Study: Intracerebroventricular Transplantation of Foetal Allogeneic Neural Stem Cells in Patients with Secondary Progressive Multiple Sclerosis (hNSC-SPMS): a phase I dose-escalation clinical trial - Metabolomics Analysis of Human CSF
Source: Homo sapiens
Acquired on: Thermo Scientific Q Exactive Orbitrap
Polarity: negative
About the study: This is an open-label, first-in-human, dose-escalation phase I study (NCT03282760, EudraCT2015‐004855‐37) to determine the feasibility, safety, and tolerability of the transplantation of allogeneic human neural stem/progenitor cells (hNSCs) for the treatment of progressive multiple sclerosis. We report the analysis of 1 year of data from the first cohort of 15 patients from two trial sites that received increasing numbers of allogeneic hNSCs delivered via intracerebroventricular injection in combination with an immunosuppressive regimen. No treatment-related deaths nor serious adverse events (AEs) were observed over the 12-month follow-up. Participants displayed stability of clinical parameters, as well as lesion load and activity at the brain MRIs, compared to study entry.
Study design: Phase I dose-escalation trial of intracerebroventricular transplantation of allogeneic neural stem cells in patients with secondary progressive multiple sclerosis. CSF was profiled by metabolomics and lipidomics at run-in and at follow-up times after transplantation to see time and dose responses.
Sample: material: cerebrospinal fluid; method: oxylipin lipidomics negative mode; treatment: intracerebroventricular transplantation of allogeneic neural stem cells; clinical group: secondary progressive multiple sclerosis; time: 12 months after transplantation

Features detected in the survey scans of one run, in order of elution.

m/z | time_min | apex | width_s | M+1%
710.165 | 5.77 | 1.3e5 | 2 | 57
304.964 | 5.77 | 1.2e5 | 2 | -
703.142 | 5.77 | 7.1e4 | 3 | 54
519.852 | 5.77 | 6.4e4 | 2 | -
573.110 | 5.77 | 5.1e4 | 3 | -
389.058 | 5.77 | 5.0e4 | 3 | -
274.972 | 5.77 | 4.6e4 | 2 | -
393.017 | 5.77 | 3.8e4 | 2 | -
350.970 | 5.77 | 2.9e4 | 2 | -
714.057 | 5.77 | 2.1e4 | 2 | -
539.093 | 5.77 | 1.3e5 | 2 | 43
465.056 | 5.77 | 1.2e5 | 2 | 34
463.096 | 5.77 | 9.0e4 | 1 | -
453.038 | 5.77 | 3.7e4 | 2 | -
725.177 | 5.77 | 3.4e4 | 3 | -
343.053 | 5.77 | 3.4e4 | 3 | -
188.046 | 5.77 | 2.1e4 | 3 | -
681.152 | 5.78 | 8.2e4 | 3 | -
644.105 | 5.78 | 6.7e4 | 4 | 48
477.344 | 5.78 | 6.3e4 | 2 | -
773.205 | 5.78 | 6.2e4 | 2 | -
415.092 | 5.78 | 5.1e4 | 2 | -
301.006 | 5.78 | 4.9e4 | 2 | -
680.154 | 5.78 | 4.9e4 | 3 | -
183.113 | 5.78 | 3.1e4 | 5 | -
642.015 | 5.78 | 3.1e4 | 4 | -
138.066 | 5.78 | 2.3e4 | 5 | -
224.031 | 5.79 | 2.7e5 | 2 | -
210.066 | 5.79 | 9.6e4 | 4 | -
211.046 | 5.79 | 6.7e4 | 4 | -
571.111 | 5.79 | 6.4e4 | 2 | 53
746.168 | 5.79 | 5.8e4 | 2 | -
150.988 | 5.79 | 4.6e4 | 2 | -
169.034 | 5.79 | 3.8e4 | 3 | -
719.150 | 5.79 | 2.8e5 | 2 | 57
490.997 | 5.79 | 1.8e5 | 5 | 47
240.064 | 5.79 | 1.8e5 | 3 | -
167.019 | 5.79 | 7.3e4 | 4 | -
747.169 | 5.79 | 7.0e4 | 2 | -
599.060 | 5.79 | 5.2e4 | 4 | -
136.047 | 5.79 | 4.3e4 | 4 | -
205.109 | 5.79 | 3.6e4 | 3 | -
587.508 | 5.79 | 3.3e4 | 2 | -
414.997 | 5.79 | 2.5e4 | 3 | -
165.261 | 5.80 | 1.8e5 | 2 | -
313.657 | 5.80 | 4.5e4 | 3 | -
734.096 | 5.80 | 2.3e5 | 2 | 50
164.818 | 5.80 | 1.9e5 | 2 | -
756.115 | 5.80 | 1.5e5 | 2 | 69
755.133 | 5.80 | 5.5e4 | 2 | -
238.672 | 5.80 | 5.0e4 | 3 | -
741.117 | 5.80 | 4.6e4 | 2 | 76
640.128 | 5.80 | 4.5e4 | 4 | -
367.285 | 5.80 | 3.9e4 | 4 | -
223.108 | 5.80 | 3.3e4 | 4 | -
168.043 | 5.80 | 2.6e4 | 2 | -
143.070 | 5.80 | 2.4e4 | 7 | -
154.097 | 5.80 | 2.2e4 | 5 | -
255.233 | 5.81 | 1.7e5 | 2 | 24
447.064 | 5.81 | 1.1e5 | 5 | 38
357.014 | 5.81 | 1.1e5 | 3 | 29
164.820 | 5.81 | 7.2e4 | 4 | -
667.142 | 5.82 | 1.6e5 | 3 | 58
685.152 | 5.82 | 1.4e5 | 2 | 66
721.126 | 5.82 | 7.1e4 | 1 | 61
283.264 | 5.82 | 4.8e4 | 3 | -
793.170 | 5.82 | 1.4e5 | 2 | 66
565.109 | 5.82 | 2.0e4 | 2 | -
715.126 | 5.83 | 1.8e5 | 3 | 53
797.127 | 5.83 | 1.2e5 | 3 | 62
283.086 | 5.83 | 9.6e4 | 3 | -
206.996 | 5.83 | 5.2e4 | 6 | -
625.149 | 5.84 | 2.0e5 | 2 | 57
579.070 | 5.84 | 1.9e5 | 2 | 43
761.151 | 5.84 | 1.3e5 | 2 | 68
223.375 | 5.84 | 1.0e5 | 3 | -
655.067 | 5.84 | 9.5e4 | 4 | 55
239.445 | 5.84 | 8.6e4 | 2 | -
222.683 | 5.84 | 5.8e4 | 4 | -
581.105 | 5.84 | 5.8e4 | 2 | 58
238.677 | 5.84 | 4.2e4 | 3 | -
492.996 | 5.84 | 4.1e4 | 4 | -
565.017 | 5.84 | 5.6e4 | 2 | -
144.065 | 5.85 | 2.4e4 | 3 | -
106.016 | 5.85 | 2.2e4 | 3 | -
222.679 | 5.85 | 7.1e4 | 5 | -
713.055 | 5.85 | 4.2e4 | 3 | -
657.159 | 5.86 | 2.1e5 | 19 | -
659.158 | 5.86 | 3.6e4 | 14 | -
205.061 | 5.86 | 2.8e4 | 11 | -
171.055 | 5.86 | 2.6e4 | 5 | -
779.116 | 5.88 | 1.7e5 | 2 | -
781.115 | 5.88 | 1.5e5 | 2 | 55
780.117 | 5.88 | 1.3e5 | 2 | -
749.135 | 5.88 | 1.0e5 | 5 | -
196.097 | 5.88 | 2.0e4 | 2 | -
655.088 | 5.88 | 8.8e4 | 5 | 53
283.264 | 5.89 | 1.0e5 | 4 | -
171.030 | 5.89 | 4.4e4 | 6 | -
179.045 | 5.89 | 2.5e4 | 29 | -
